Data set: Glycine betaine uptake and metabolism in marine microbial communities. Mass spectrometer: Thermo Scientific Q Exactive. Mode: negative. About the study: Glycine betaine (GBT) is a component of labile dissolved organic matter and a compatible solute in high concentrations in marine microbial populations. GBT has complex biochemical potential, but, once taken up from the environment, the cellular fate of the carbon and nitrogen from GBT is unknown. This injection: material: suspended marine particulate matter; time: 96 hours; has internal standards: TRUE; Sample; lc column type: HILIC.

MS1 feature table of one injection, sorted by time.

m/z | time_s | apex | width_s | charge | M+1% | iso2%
114.9351 | 415 | 4.8e5 | 5 | - | - | -
61.0269 | 415 | 3.0e5 | 21 | - | - | -
117.0185 | 415 | 1.0e5 | 7 | - | - | -
87.0076 | 415 | 8.7e4 | 10 | - | - | -
118.0400 | 416 | 4.3e5 | 8 | - | - | -
121.0509 | 416 | 4.2e5 | 7 | - | - | -
105.0447 | 416 | 3.9e5 | 7 | - | - | -
157.0512 | 416 | 3.4e5 | 9 | - | - | -
133.0510 | 416 | 3.1e5 | 5 | - | - | -
146.9725 | 417 | 2.7e5 | 37 | - | - | -
114.9351 | 418 | 5.6e5 | 6 | - | - | -
125.9938 | 419 | 4.0e5 | 28 | - | - | -
186.9653 | 420 | 2.0e5 | 37 | - | - | -
112.9981 | 420 | 1.2e5 | 13 | - | - | -
122.9665 | 420 | 6.9e4 | 6 | - | - | -
122.9747 | 421 | 1.3e5 | 24 | - | - | -
294.9542 | 422 | 2.1e5 | 23 | - | - | -
164.0345 | 422 | 1.7e5 | 46 | - | - | -
105.9348 | 422 | 1.0e5 | 20 | - | - | -
106.9797 | 423 | 3.1e5 | 31 | - | - | -
99.0189 | 423 | 8.6e4 | 7 | - | - | -
80.0105 | 424 | 1.3e5 | 16 | - | - | -
146.0238 | 424 | 1.2e5 | 8 | - | - | -
316.9363 | 426 | 1.7e5 | 16 | - | - | -
129.0912 | 426 | 1.1e5 | 10 | - | - | -
115.0391 | 427 | 1.5e5 | 12 | - | - | -
95.9791 | 427 | 1.0e5 | 9 | - | - | -
141.0006 | 427 | 9.4e4 | 13 | - | - | -
114.9351 | 429 | 4.1e5 | 6 | - | - | -
60.9567 | 429 | 3.3e5 | 32 | - | - | -
209.9686 | 429 | 2.6e5 | 30 | - | - | -
164.9707 | 429 | 1.6e5 | 32 | - | - | -
136.0506 | 430 | 1.9e5 | 22 | - | - | -
81.0446 | 430 | 1.9e5 | 20 | - | - | -
68.0130 | 430 | 1.6e5 | 8 | - | - | -
138.0664 | 430 | 1.1e5 | 6 | - | - | -
123.9010 | 431 | 1.8e5 | 91 | - | - | -
204.9635 | 432 | 1.5e5 | 12 | - | - | -
126.9971 | 433 | 6.2e5 | 32 | - | - | -
79.9561 | 433 | 3.3e5 | 30 | - | - | -
